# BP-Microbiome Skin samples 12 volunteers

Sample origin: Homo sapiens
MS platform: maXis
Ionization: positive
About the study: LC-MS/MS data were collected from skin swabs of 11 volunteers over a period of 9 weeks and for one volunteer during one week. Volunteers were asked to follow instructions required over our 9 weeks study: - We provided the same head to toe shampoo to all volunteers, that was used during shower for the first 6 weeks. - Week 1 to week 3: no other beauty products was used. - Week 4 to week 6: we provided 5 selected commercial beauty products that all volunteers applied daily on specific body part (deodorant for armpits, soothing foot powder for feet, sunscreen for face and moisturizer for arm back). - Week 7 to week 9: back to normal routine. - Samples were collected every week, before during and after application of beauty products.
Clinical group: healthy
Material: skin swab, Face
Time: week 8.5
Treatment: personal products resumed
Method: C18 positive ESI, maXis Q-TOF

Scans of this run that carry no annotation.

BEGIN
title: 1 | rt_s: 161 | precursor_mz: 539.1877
No.	m/z	int
1	120.0844	15
2	151.0768	17
3	163.0751	19
4	175.0629	27
5	207.0704	19
6	209.1142	18
7	235.1679	15
8	267.1513	16
9	272.1065	16
10	273.1003	17
11	295.1559	17
12	330.9695	19
13	346.1485	20
14	347.1455	24
15	389.7103	29
16	477.0577	16
17	487.1317	17
18	487.2546	16
19	491.8334	21
20	498.5663	19
21	500.7260	16
22	539.1852	100
END

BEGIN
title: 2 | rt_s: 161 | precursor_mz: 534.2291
No.	m/z	int
1	131.0489	32
2	137.0576	35
3	137.0787	35
4	167.0690	39
5	179.0715	34
6	181.0471	34
7	207.0410	35
8	215.1044	31
9	245.0836	35
10	253.0851	44
11	267.1546	32
12	271.0936	100
13	273.1076	34
14	277.1204	32
15	278.1008	36
16	284.1437	31
17	285.1141	50
18	286.0638	32
19	291.1260	29
20	311.1245	57
21	339.1715	29
22	492.0053	33
END

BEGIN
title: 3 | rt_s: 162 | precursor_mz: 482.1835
No.	m/z	int
1	107.0524	42
2	137.0601	100
3	137.0904	55
4	138.0627	37
5	151.0792	37
6	158.1209	50
7	169.1198	36
8	203.0784	31
9	243.0958	32
10	248.0991	40
11	258.0766	39
12	265.0842	32
13	281.1468	37
14	283.0834	44
15	285.1083	70
16	287.1205	36
17	297.1155	59
18	312.0720	32
19	319.1849	32
20	346.9886	45
21	433.1542	36
22	465.3334	36
END

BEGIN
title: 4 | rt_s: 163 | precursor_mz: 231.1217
No.	m/z	int
1	95.0649	59
2	115.0388	43
3	121.0668	50
4	122.0575	50
5	131.0849	46
6	157.0877	60
7	159.0797	49
8	167.0939	63
9	167.9507	44
10	175.0988	100
11	181.0364	40
12	183.1046	52
13	183.9098	46
14	184.1390	31
15	186.1217	53
16	195.1153	31
17	201.0043	47
18	207.1182	46
19	213.1071	73
20	213.1408	76
21	215.1423	51
22	231.1180	76
END

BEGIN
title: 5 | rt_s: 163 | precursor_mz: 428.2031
No.	m/z	int
1	84.0440	55
2	97.0268	90
3	157.1026	63
4	173.0748	75
5	178.1300	66
6	181.0471	71
7	186.0701	73
8	194.0864	64
9	197.0807	74
10	216.1056	64
11	226.1104	63
12	235.1069	74
13	334.1561	60
14	350.6830	100
15	366.2340	69
16	410.2355	93
17	411.1379	81
18	411.9082	75
19	416.2122	71
20	418.7468	69
21	426.2203	53
22	428.2032	73
END

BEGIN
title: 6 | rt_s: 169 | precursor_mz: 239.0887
No.	m/z	int
1	89.0592	7
2	134.0881	6
3	141.0924	11
4	143.1019	9
5	150.0255	10
6	163.0704	9
7	163.0889	13
8	164.0728	5
9	177.1126	9
10	179.1131	10
11	217.0798	6
12	219.8742	3
13	223.1020	5
14	223.1317	5
15	235.0368	11
16	239.0896	100
END

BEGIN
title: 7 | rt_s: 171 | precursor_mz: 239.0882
No.	m/z	int
1	111.0756	4
2	118.0994	6
3	133.0840	9
4	143.0805	8
5	157.1026	8
6	163.0768	12
7	169.0448	3
8	173.0565	4
9	174.9787	6
10	200.9930	5
11	217.0740	4
12	221.1288	5
13	223.1317	6
14	234.0595	7
15	237.2332	3
16	239.0892	100
END

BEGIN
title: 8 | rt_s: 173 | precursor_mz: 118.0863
No.	m/z	int
1	107.5136	21
2	118.0851	100
END

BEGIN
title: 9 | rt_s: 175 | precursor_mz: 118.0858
No.	m/z	int
1	96.8154	5
2	118.0855	100
END

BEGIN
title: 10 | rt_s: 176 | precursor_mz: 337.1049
No.	m/z	int
1	105.0685	27
2	118.9825	21
3	120.0757	34
4	141.0947	30
5	143.1185	28
6	149.0652	21
7	192.0231	26
8	193.0307	46
9	243.1206	28
10	253.0458	18
11	259.1731	19
12	278.0345	47
13	289.0504	27
14	290.8886	29
15	291.0276	24
16	312.0790	26
17	318.0671	20
18	319.1813	27
19	327.1002	20
20	335.1052	24
21	335.1707	35
22	337.1086	100
END

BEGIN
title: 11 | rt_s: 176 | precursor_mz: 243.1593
No.	m/z	int
1	109.1170	53
2	111.0442	49
3	121.0996	51
4	122.9949	36
5	123.1139	61
6	125.0960	100
7	135.1167	29
8	143.1090	66
9	144.1120	31
10	147.0792	23
11	157.0926	52
12	161.0970	82
13	179.0997	22
14	183.1045	54
15	183.1341	27
16	191.1013	31
17	206.9837	56
18	207.1116	63
19	221.0568	57
20	222.0609	49
21	226.1469	31
22	240.1509	57
END

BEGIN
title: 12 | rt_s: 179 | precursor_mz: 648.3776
No.	m/z	int
1	87.0464	24
2	99.0455	18
3	109.0298	17
4	131.0735	15
5	133.0955	15
6	151.0352	14
7	177.0464	15
8	191.0739	19
9	216.0880	16
10	241.1532	16
11	267.1546	15
12	271.0994	16
13	301.0375	23
14	327.1290	17
15	359.1656	19
16	370.2165	16
17	442.2178	15
18	499.2590	15
19	574.2441	14
20	587.1206	14
21	631.3502	30
22	648.3757	100
END

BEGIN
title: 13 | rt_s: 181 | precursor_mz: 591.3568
No.	m/z	int
1	89.0600	69
2	129.1009	36
3	133.0863	50
4	147.0671	43
5	175.0997	40
6	177.1102	71
7	178.1106	35
8	191.0573	35
9	193.1044	39
10	197.0846	58
11	205.0861	35
12	244.1352	50
13	267.1564	47
14	291.1191	38
15	307.1580	52
16	319.1386	40
17	339.1530	45
18	393.1240	40
19	523.1967	35
20	539.2927	35
21	583.0812	40
22	591.3502	100
END

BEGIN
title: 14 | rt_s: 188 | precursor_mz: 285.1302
No.	m/z	int
1	83.0428	40
2	108.0398	30
3	111.0819	37
4	156.0752	20
5	171.1137	28
6	177.1073	24
7	181.0819	20
8	191.1041	34
9	208.1437	25
10	214.9935	29
11	217.0857	13
12	223.0574	42
13	249.1084	34
14	251.1263	36
15	251.2339	16
16	255.0960	32
17	267.0116	12
18	269.1403	19
19	269.2088	23
20	283.1560	18
21	283.2831	26
22	285.1262	100
END

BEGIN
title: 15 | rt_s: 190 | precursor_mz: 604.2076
No.	m/z	int
1	167.0722	13
2	185.0426	12
3	197.0797	20
4	209.1430	12
5	215.0664	12
6	256.1099	14
7	267.1173	12
8	309.0911	15
9	320.1445	17
10	366.8734	14
11	373.0562	14
12	395.0381	14
13	420.6691	18
14	425.1292	12
15	441.1367	16
16	444.1452	15
17	459.6686	13
18	487.2720	12
19	525.1903	12
20	598.2761	12
21	601.2020	18
22	604.2079	100
END

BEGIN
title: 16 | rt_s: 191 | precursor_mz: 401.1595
No.	m/z	int
1	116.0688	39
2	135.8896	41
3	163.0939	48
4	171.1293	43
5	179.1104	61
6	186.0550	46
7	195.0608	39
8	195.1180	39
9	204.0683	42
10	217.0841	98
11	221.1436	39
12	243.0493	44
13	291.1133	39
14	330.1017	58
15	339.1129	50
16	351.1113	44
17	355.1120	59
18	368.1272	60
19	383.1505	100
20	384.1516	59
21	390.7234	40
22	393.7089	65
END

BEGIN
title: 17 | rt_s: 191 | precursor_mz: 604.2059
No.	m/z	int
1	137.0531	45
2	163.0406	70
3	205.1204	40
4	230.0862	53
5	265.1115	43
6	267.7756	46
7	276.0822	48
8	288.1454	50
9	291.1057	60
10	314.1615	41
11	351.1261	45
12	387.1010	39
13	436.1479	40
14	441.1510	40
15	478.1395	38
16	521.7519	46
17	534.2313	38
18	554.1016	39
19	575.4644	56
20	585.2243	40
21	594.5428	47
22	604.2087	100
END

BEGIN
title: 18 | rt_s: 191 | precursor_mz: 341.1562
No.	m/z	int
1	133.1034	35
2	163.0685	55
3	165.0725	35
4	171.1163	41
5	171.1397	38
6	179.0838	24
7	181.0515	53
8	185.1006	38
9	191.0327	29
10	231.1791	29
11	241.2458	27
12	244.0887	40
13	245.0929	25
14	246.1085	34
15	250.1795	25
16	276.0955	25
17	289.1789	34
18	307.1888	26
19	310.0875	30
20	317.7339	24
21	324.1945	28
22	341.1573	100
END

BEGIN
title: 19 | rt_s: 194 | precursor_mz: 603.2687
No.	m/z	int
1	97.0679	6
2	167.0683	6
3	177.0545	6
4	181.0464	8
5	203.1096	6
6	209.0483	10
7	227.0567	36
8	233.0722	10
9	245.0705	68
10	246.0681	8
11	247.0763	6
12	263.0791	26
13	304.7443	7
14	324.0979	6
15	329.0592	6
16	413.2691	6
17	415.1627	100
18	416.1679	16
19	417.1635	7
20	431.1637	7
21	433.2053	6
22	441.1693	6
END

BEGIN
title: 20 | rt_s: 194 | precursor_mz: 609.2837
No.	m/z	int
1	173.0618	30
2	183.0589	35
3	233.0714	100
4	233.1572	31
5	251.1269	32
6	251.1584	32
7	281.0659	33
8	323.1466	37
9	355.2433	35
10	365.1469	35
11	367.2049	33
12	419.2108	31
13	420.1679	32
14	421.1913	41
15	422.1302	39
16	513.1736	40
17	559.2518	38
18	559.7079	30
19	563.0049	30
20	563.8212	36
21	607.2343	54
22	607.3499	34
END

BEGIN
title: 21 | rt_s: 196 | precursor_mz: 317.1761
No.	m/z	int
1	105.0319	37
2	107.0498	100
3	120.0823	42
4	133.0655	53
5	141.0901	44
6	149.0556	36
7	152.1196	47
8	165.0930	44
9	167.1120	55
10	173.0932	39
11	181.0499	39
12	187.1152	47
13	209.1373	38
14	238.0761	34
15	244.2348	41
16	247.1638	38
17	247.8613	62
18	254.0431	36
19	264.1738	43
20	276.0626	48
21	283.0726	39
22	306.8197	49
END

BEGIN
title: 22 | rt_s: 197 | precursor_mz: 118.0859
No.	m/z	int
1	118.0857	100
2	118.3827	8
END

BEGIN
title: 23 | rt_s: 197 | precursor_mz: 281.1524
No.	m/z	int
1	101.0586	100
2	107.0483	38
3	120.0758	22
4	133.0611	43
5	139.1136	20
6	144.0643	58
7	149.0192	39
8	159.0798	38
9	183.1043	39
10	185.0682	36
11	187.1130	52
12	191.1509	62
13	210.1678	34
14	222.1144	9
15	255.0835	12
16	268.0930	45
END

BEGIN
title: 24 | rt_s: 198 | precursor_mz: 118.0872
No.	m/z	int
1	77.9425	16
2	118.0851	100
END

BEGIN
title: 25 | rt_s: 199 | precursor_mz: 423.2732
No.	m/z	int
1	89.0574	57
2	116.1117	42
3	154.1071	37
4	166.0881	40
5	177.1141	66
6	188.1013	35
7	199.1260	46
8	206.1096	40
9	210.1159	39
10	221.1443	100
11	233.1419	42
12	243.1548	42
13	275.1219	36
14	309.1920	40
15	328.0250	35
16	330.2141	41
17	338.1911	48
18	361.8872	39
19	406.2477	78
20	414.7573	40
21	415.7575	42
22	417.3203	35
END

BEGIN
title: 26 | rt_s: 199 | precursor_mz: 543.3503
No.	m/z	int
1	89.0592	100
2	101.0586	54
3	110.0744	59
4	133.0817	92
5	165.0912	58
6	177.1126	54
7	195.0681	56
8	207.0467	54
9	211.0766	59
10	212.0828	59
11	214.1608	53
12	227.0987	62
13	228.1244	57
14	230.1134	62
15	246.1429	58
16	283.1829	62
17	301.0561	55
18	332.7042	56
19	448.2583	62
20	521.0983	60
21	524.8216	63
22	532.8171	58
END

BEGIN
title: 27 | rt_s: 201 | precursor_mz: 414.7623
No.	m/z	int
1	97.0621	53
2	125.0983	60
3	147.0431	48
4	155.1057	63
5	163.0077	54
6	164.0780	56
7	168.1080	55
8	197.1031	53
9	199.1233	58
10	199.1429	52
11	221.1378	100
12	269.1503	50
13	274.0514	54
14	283.1796	54
15	312.1179	50
16	321.1736	63
17	334.0981	45
18	354.1939	48
19	379.1169	56
20	407.1412	46
21	412.2393	51
22	413.2086	54
END

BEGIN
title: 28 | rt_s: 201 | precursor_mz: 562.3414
No.	m/z	int
1	89.0588	34
2	133.0841	39
3	151.1011	36
4	177.1101	39
5	199.0644	37
6	207.0668	37
7	239.1472	57
8	242.7303	45
9	258.0927	34
10	261.1228	39
11	281.1627	34
12	306.1376	39
13	339.1314	37
14	353.1023	34
15	420.2413	49
16	451.4925	36
17	545.3160	100
18	545.8036	42
19	553.8425	35
20	554.3265	46
21	555.0710	41
22	556.7865	39
END

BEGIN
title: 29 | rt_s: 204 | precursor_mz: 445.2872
No.	m/z	int
1	89.0596	9
2	120.1171	7
3	155.0735	7
4	177.1069	10
5	178.0451	10
6	199.1344	7
7	233.0777	100
8	234.0815	47
9	234.1294	8
10	256.9727	7
11	262.1129	7
12	263.1277	7
13	274.6933	8
14	276.1582	9
15	292.0357	8
16	309.2094	8
17	367.1437	8
18	410.1791	7
19	419.0967	8
20	428.2639	22
21	437.2800	14
22	437.7726	8
END

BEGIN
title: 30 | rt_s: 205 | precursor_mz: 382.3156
No.	m/z	int
1	99.0462	43
2	140.0647	50
3	156.1340	42
4	183.1457	100
5	186.0457	48
6	200.1887	45
7	214.1490	61
8	216.9334	42
9	224.1186	51
10	237.1138	41
11	238.1005	41
12	240.1078	52
13	293.1068	62
14	297.9802	47
15	309.2653	58
16	318.2337	45
17	323.1286	42
18	327.2836	52
19	345.2466	57
20	362.2313	41
21	367.2771	48
22	380.1934	58
END

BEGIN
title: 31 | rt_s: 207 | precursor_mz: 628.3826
No.	m/z	int
1	107.0646	42
2	108.0811	41
3	119.0496	38
4	133.0871	76
5	181.0478	53
6	188.1065	46
7	201.1084	44
8	221.1345	51
9	244.1265	37
10	305.1624	41
11	368.1726	37
12	391.1947	37
13	441.2731	36
14	524.1380	40
15	619.8713	100
16	620.3572	56
17	620.8761	37
18	622.3448	57
19	622.8387	82
20	623.3361	45
21	625.2782	37
22	628.3839	43
END

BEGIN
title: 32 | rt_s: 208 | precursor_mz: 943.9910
No.	m/z	int
1	219.0700	18
2	327.1271	17
3	385.1201	15
4	441.4819	19
5	445.1428	24
6	463.1099	16
7	487.1443	20
8	501.1615	16
9	545.1202	16
10	563.1928	20
11	568.3185	15
12	614.2272	22
13	616.6685	17
14	652.7143	16
15	664.2430	18
16	664.2943	17
17	701.0708	17
18	796.0084	18
19	873.0981	18
20	905.2377	16
21	941.3186	30
22	943.9823	100
END

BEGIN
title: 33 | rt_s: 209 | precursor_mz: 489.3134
No.	m/z	int
1	104.0460	26
2	124.0797	28
3	133.0850	82
4	139.0431	26
5	163.0786	27
6	221.1365	46
7	243.1577	46
8	265.1661	61
9	274.1762	42
10	276.1590	29
11	339.7280	27
12	340.2081	27
13	361.7205	27
14	390.1576	28
15	472.2790	55
16	472.7892	28
17	480.7998	100
18	481.3090	49
19	481.8063	39
20	482.3224	26
21	483.2755	37
22	489.3105	66
END

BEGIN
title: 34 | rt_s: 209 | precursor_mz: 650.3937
No.	m/z	int
1	89.0573	34
2	133.0977	34
3	137.0619	39
4	157.0751	35
5	159.0897	34
6	198.0893	40
7	240.1477	35
8	371.2076	38
9	375.1887	51
10	434.1587	34
11	511.2565	35
12	551.2971	37
13	602.3428	37
14	630.8184	38
15	633.3668	100
16	633.8652	56
17	633.9178	35
18	641.8787	85
19	642.3794	56
20	642.9189	36
21	644.3698	57
22	647.2545	37
END

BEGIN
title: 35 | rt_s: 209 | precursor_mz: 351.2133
No.	m/z	int
1	121.0623	24
2	123.1117	30
3	149.1379	28
4	159.0997	24
5	172.0875	30
6	179.1768	24
7	181.0497	29
8	203.0188	21
9	217.0797	20
10	249.1145	29
11	288.1992	32
12	289.0706	30
13	299.0861	31
14	304.9696	23
15	306.1616	20
16	317.1246	22
17	326.1874	19
18	332.2290	19
19	333.2071	56
20	342.1690	27
21	349.1989	22
22	351.2122	100
END

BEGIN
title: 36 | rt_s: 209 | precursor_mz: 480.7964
No.	m/z	int
1	137.0228	66
2	137.0973	60
3	156.0826	90
4	163.1091	63
5	165.0903	60
6	176.1534	61
7	177.1086	70
8	195.1235	66
9	199.1259	63
10	226.0990	71
11	228.1302	73
12	245.1550	77
13	251.1046	83
14	265.1728	83
15	273.0910	82
16	313.0876	61
17	441.1522	70
18	445.7319	71
19	472.2926	100
20	479.2474	66
21	479.2918	72
22	480.7945	75
END

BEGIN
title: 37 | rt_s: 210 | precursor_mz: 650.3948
No.	m/z	int
1	89.0592	49
2	133.0848	89
3	153.0870	29
4	155.0660	39
5	167.0751	29
6	168.0692	30
7	173.0878	41
8	175.0997	30
9	197.0443	32
10	250.1637	33
11	324.1085	29
12	432.2746	32
13	481.2593	38
14	533.5788	32
15	607.0898	35
16	633.3649	33
17	641.8832	100
18	641.9167	29
19	642.3870	49
20	644.3729	43
21	648.1518	35
22	650.3945	29
END

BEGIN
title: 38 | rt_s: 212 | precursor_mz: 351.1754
No.	m/z	int
1	178.0583	30
2	223.9876	32
3	227.2004	31
4	231.0672	31
5	235.0943	72
6	236.1107	33
7	237.1076	52
8	241.0975	33
9	260.0699	40
10	263.7504	55
11	277.1071	50
12	293.0863	33
13	293.1306	61
14	303.0771	37
15	308.1999	32
16	313.2213	29
17	315.1558	29
18	315.1841	31
19	317.1565	41
20	330.3656	33
21	333.2045	34
22	351.1778	100
END

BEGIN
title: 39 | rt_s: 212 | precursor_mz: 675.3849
No.	m/z	int
1	107.0749	73
2	151.0728	67
3	176.0981	75
4	181.0470	96
5	184.1038	61
6	195.1846	100
7	270.7766	72
8	336.1941	65
9	345.3795	64
10	347.1565	63
11	375.1940	60
12	481.2787	66
13	503.3196	66
14	539.4404	65
15	637.2156	60
16	653.3243	60
17	663.8832	87
18	664.1051	71
19	667.3776	69
20	667.4238	78
21	672.4025	67
22	672.6176	63
END

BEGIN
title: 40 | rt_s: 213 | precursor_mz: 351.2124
No.	m/z	int
1	133.1000	19
2	140.0717	39
3	147.0381	29
4	151.1207	40
5	155.0734	36
6	157.0975	27
7	168.0949	37
8	208.0776	18
9	232.7594	18
10	235.0932	87
11	236.0740	36
12	236.1412	31
13	249.1177	25
14	277.1034	21
15	291.2242	30
16	293.1291	35
17	333.2081	39
18	335.1887	43
19	335.2247	29
20	340.1238	28
21	349.1915	28
22	351.2145	100
END

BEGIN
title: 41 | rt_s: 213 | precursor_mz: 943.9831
No.	m/z	int
1	120.0757	35
2	170.1009	54
3	193.0850	39
4	240.0861	44
5	317.0573	38
6	356.1465	38
7	399.1657	36
8	424.1745	45
9	427.1439	37
10	553.2966	44
11	585.3971	34
12	657.3139	33
13	755.7226	41
14	784.1682	39
15	793.4084	57
16	825.7783	43
17	908.2490	38
18	928.9694	33
19	940.9685	44
20	942.3289	33
21	942.4570	46
22	943.9943	100
END

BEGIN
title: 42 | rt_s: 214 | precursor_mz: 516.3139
No.	m/z	int
1	90.0751	42
2	109.0650	64
3	133.0885	100
4	140.0672	54
5	146.0851	45
6	168.0743	45
7	173.0852	55
8	173.1401	43
9	183.1582	67
10	199.1511	60
11	219.1201	42
12	221.1405	68
13	243.1508	67
14	244.0450	42
15	283.1771	49
16	365.0060	47
17	374.9206	49
18	413.3738	44
19	416.0538	51
20	478.2348	44
21	487.2323	60
22	498.5083	48
END

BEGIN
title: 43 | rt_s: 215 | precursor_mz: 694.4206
No.	m/z	int
1	133.0848	74
2	134.0880	83
3	144.0785	48
4	177.1133	76
5	187.0774	52
6	191.1535	55
7	237.0953	52
8	237.1381	53
9	243.1236	57
10	305.1571	53
11	319.1634	54
12	327.1252	51
13	351.1780	57
14	356.0865	53
15	522.9783	53
16	527.6714	48
17	562.3206	48
18	565.3464	51
19	679.3401	56
20	685.8963	100
21	688.3982	54
22	691.4246	54
END

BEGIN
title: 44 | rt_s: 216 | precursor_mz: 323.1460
No.	m/z	int
1	99.0443	12
2	149.0894	12
3	156.0603	9
4	169.0939	11
5	172.9492	11
6	180.1201	11
7	187.7878	12
8	189.1114	7
9	201.9749	10
10	216.1230	11
11	218.0444	11
12	224.0948	10
13	265.8013	9
14	269.8419	10
15	283.0255	11
16	285.9359	8
17	297.1023	9
18	299.0793	10
19	303.0633	11
20	303.1757	10
21	307.1886	10
22	323.1471	100
END

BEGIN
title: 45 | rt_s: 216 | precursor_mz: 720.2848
No.	m/z	int
1	137.0614	22
2	145.0873	21
3	179.0997	23
4	181.0504	100
5	182.0570	23
6	195.1180	21
7	199.0623	24
8	219.1231	23
9	252.7518	25
10	267.1317	22
11	313.1489	36
12	325.0877	30
13	331.1499	26
14	343.1083	29
15	343.1501	24
16	366.1290	27
17	393.2974	21
18	421.2604	20
19	505.1885	22
20	671.5182	25
21	700.4202	29
22	718.6555	25
END

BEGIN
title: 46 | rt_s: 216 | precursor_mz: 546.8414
No.	m/z	int
1	89.0592	96
2	116.0409	43
3	156.0776	51
4	177.1099	100
5	199.0810	52
6	221.1342	39
7	224.0293	39
8	225.1495	53
9	232.1291	41
10	232.9294	41
11	329.9936	50
12	443.2006	45
13	467.1833	44
14	481.3789	40
15	494.3096	43
16	509.2089	41
17	512.4890	42
18	526.2477	50
19	526.4985	45
20	531.1615	47
21	538.3006	40
22	545.1578	71
END

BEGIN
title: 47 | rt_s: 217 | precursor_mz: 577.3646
No.	m/z	int
1	87.0482	34
2	89.0574	36
3	107.0687	40
4	115.0707	36
5	121.1016	41
6	131.0688	35
7	133.0863	57
8	151.0693	33
9	178.1113	44
10	221.1375	34
11	239.1567	35
12	243.1543	41
13	277.3419	38
14	295.6921	36
15	320.6923	34
16	329.0948	34
17	551.6984	43
18	561.8491	37
19	568.8477	58
20	569.8361	41
21	569.8673	34
22	577.3675	100
END

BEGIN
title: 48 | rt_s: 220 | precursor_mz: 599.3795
No.	m/z	int
1	124.0797	47
2	133.0827	39
3	153.0476	37
4	167.0784	44
5	191.0711	38
6	209.0788	55
7	254.0968	48
8	255.1213	41
9	271.0515	43
10	287.1440	43
11	291.0717	38
12	299.1515	45
13	322.1609	38
14	327.1325	43
15	353.2599	39
16	539.9023	100
17	547.2950	41
18	579.0081	37
19	582.3326	39
20	590.8837	45
21	597.3588	38
22	597.6683	45
END

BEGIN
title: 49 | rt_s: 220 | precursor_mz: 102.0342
No.	m/z	int
1	79.0309	38
2	88.0233	100
3	90.0204	45
4	91.0305	55
5	97.0328	97
END

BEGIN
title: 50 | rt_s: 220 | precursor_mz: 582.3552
No.	m/z	int
1	113.0622	55
2	124.0775	53
3	133.0840	100
4	137.0275	40
5	138.0627	40
6	156.0975	58
7	174.0726	41
8	177.0551	44
9	210.0841	42
10	215.1218	52
11	219.1261	41
12	235.1739	40
13	318.1911	39
14	321.1270	51
15	333.1973	48
16	334.1160	39
17	355.1418	52
18	368.9973	48
19	413.2567	48
20	523.2786	45
21	548.1929	51
22	580.3455	41
END

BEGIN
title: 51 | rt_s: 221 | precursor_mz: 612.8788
No.	m/z	int
1	89.0582	30
2	107.0522	40
3	133.0540	30
4	133.0854	100
5	146.1114	33
6	161.0600	35
7	165.0877	28
8	177.1121	28
9	178.0661	42
10	243.1541	27
11	287.1808	31
12	307.1662	35
13	317.6876	28
14	371.1960	26
15	373.1980	29
16	381.0502	27
17	421.2193	27
18	462.2632	47
19	473.2136	31
20	526.7035	31
21	543.2745	27
22	577.7694	28
END

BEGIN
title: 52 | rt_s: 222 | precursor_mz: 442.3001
No.	m/z	int
1	127.0804	36
2	129.0782	38
3	131.0847	50
4	140.0693	36
5	156.0651	42
6	175.1285	46
7	177.0542	59
8	181.0576	36
9	191.1396	40
10	205.1230	36
11	211.0647	44
12	216.9742	45
13	218.1001	53
14	221.1552	41
15	265.1080	43
16	308.0776	56
17	326.0976	41
18	373.1865	41
19	385.1006	40
20	389.1923	40
21	391.2576	41
22	442.2993	100
END

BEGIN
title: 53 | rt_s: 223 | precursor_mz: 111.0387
No.	m/z	int
1	79.0219	69
2	87.0055	99
3	88.0209	67
4	96.0091	77
5	97.0306	83
6	98.9275	41
7	99.0159	100
8	109.0214	54
END

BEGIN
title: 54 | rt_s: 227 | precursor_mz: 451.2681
No.	m/z	int
1	89.0578	45
2	90.0732	25
3	102.0685	28
4	111.0777	27
5	124.0863	28
6	130.0784	27
7	133.0860	44
8	146.0922	30
9	155.0980	32
10	157.0850	28
11	197.0721	31
12	199.1245	37
13	217.1324	27
14	221.1365	29
15	221.1536	36
16	222.0726	27
17	243.1576	25
18	244.1506	35
19	332.1058	29
20	435.2678	36
21	449.2095	28
22	451.2627	100
END

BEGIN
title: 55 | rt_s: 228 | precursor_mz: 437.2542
No.	m/z	int
1	167.0550	18
2	173.1349	17
3	196.1022	26
4	246.0086	17
5	249.1083	31
6	257.1957	33
7	260.1115	30
8	265.1081	26
9	285.1732	29
10	325.1901	23
11	349.1469	16
12	361.1045	28
13	367.3493	23
14	383.2461	33
15	384.2625	23
16	392.0486	26
17	401.1899	23
18	405.2016	15
19	421.1991	19
20	435.1933	20
21	435.2450	63
22	437.2481	100
END

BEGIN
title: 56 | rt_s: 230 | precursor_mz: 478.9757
No.	m/z	int
1	89.0617	21
2	134.0858	33
3	155.0982	25
4	157.0851	22
5	177.1125	22
6	182.0703	22
7	183.0991	22
8	214.1112	22
9	221.1378	26
10	233.0842	32
11	251.0701	22
12	283.1685	100
13	283.2195	40
14	284.1684	24
15	319.1635	24
16	329.8817	24
17	331.1720	26
18	374.0783	23
19	461.2341	22
20	470.2779	28
21	474.9670	23
22	477.2609	24
END

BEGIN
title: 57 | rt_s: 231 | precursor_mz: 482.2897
No.	m/z	int
1	89.0592	52
2	107.0523	44
3	117.0905	45
4	124.0864	66
5	137.0996	66
6	203.1406	45
7	213.1262	42
8	220.1277	43
9	239.1414	55
10	241.0790	44
11	265.1729	75
12	283.1727	100
13	291.1395	44
14	319.0783	43
15	341.2284	55
16	365.2036	54
17	409.3138	56
18	417.2672	54
19	442.1591	46
20	447.2779	50
21	462.2294	46
22	469.0199	61
END

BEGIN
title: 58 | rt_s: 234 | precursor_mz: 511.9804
No.	m/z	int
1	89.0573	100
2	124.0820	45
3	133.0854	52
4	143.1043	49
5	149.0603	47
6	155.0932	41
7	159.1148	44
8	161.1146	41
9	168.1027	47
10	177.1113	86
11	199.1372	46
12	210.1071	55
13	235.1373	43
14	246.9981	45
15	303.1741	41
16	309.1185	54
17	319.2061	46
18	370.2165	44
19	391.1282	45
20	410.2515	48
21	494.2743	41
22	509.2975	71
END

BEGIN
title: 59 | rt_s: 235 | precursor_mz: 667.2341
No.	m/z	int
1	107.0832	19
2	121.0711	24
3	161.0566	19
4	177.0623	23
5	179.0864	19
6	208.0806	21
7	229.1223	31
8	295.0569	22
9	311.1772	20
10	323.1537	19
11	354.6664	22
12	365.9905	20
13	373.1293	22
14	397.1271	23
15	403.1716	18
16	543.1036	17
17	608.3446	19
18	644.7806	18
19	651.4053	17
20	664.3052	18
21	665.3500	20
22	667.2317	100
END

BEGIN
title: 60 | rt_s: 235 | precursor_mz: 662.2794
No.	m/z	int
1	181.0471	48
2	191.0743	52
3	193.1031	83
4	209.0801	100
5	210.0841	45
6	211.0852	40
7	236.0803	46
8	267.1059	51
9	279.0963	47
10	285.1230	46
11	291.1294	47
12	303.1465	52
13	309.0487	41
14	316.0989	46
15	352.0542	44
16	385.1283	43
17	417.1496	62
18	419.1903	45
19	437.2072	41
20	449.2099	54
21	528.1741	43
22	632.2376	42
END

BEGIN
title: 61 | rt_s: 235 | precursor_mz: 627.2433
No.	m/z	int
1	110.0723	40
2	111.0840	42
3	139.0736	46
4	153.0920	41
5	167.0709	51
6	173.0774	45
7	191.0721	84
8	209.0791	100
9	237.0740	37
10	258.2139	38
11	287.1339	39
12	333.1285	38
13	359.1505	38
14	368.1310	44
15	374.2514	43
16	385.1383	40
17	413.9482	40
18	417.1530	52
19	420.1515	42
20	545.1394	42
21	562.6368	44
22	565.2002	43
END

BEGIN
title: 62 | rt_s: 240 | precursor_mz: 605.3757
No.	m/z	int
1	89.0596	37
2	124.0864	42
3	133.0881	73
4	155.1007	42
5	177.1126	100
6	221.1348	39
7	230.1496	38
8	234.0595	36
9	238.0760	36
10	243.1485	38
11	265.1795	49
12	266.0478	35
13	271.0942	46
14	320.1944	43
15	334.0217	35
16	349.2103	47
17	358.1341	37
18	366.2302	48
19	405.1419	37
20	430.1859	37
21	482.2999	50
22	601.6750	35
END

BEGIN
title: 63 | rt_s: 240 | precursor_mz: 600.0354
No.	m/z	int
1	102.0684	62
2	124.0776	100
3	133.0872	47
4	162.1028	51
5	177.1179	42
6	179.0678	46
7	199.1232	51
8	212.1300	57
9	252.1612	44
10	274.1862	57
11	288.9255	52
12	309.1326	46
13	309.1838	46
14	311.0124	43
15	355.2581	48
16	356.1467	45
17	358.1379	43
18	365.1468	43
19	387.0111	43
20	409.2376	46
21	463.2003	44
22	556.3454	50
END
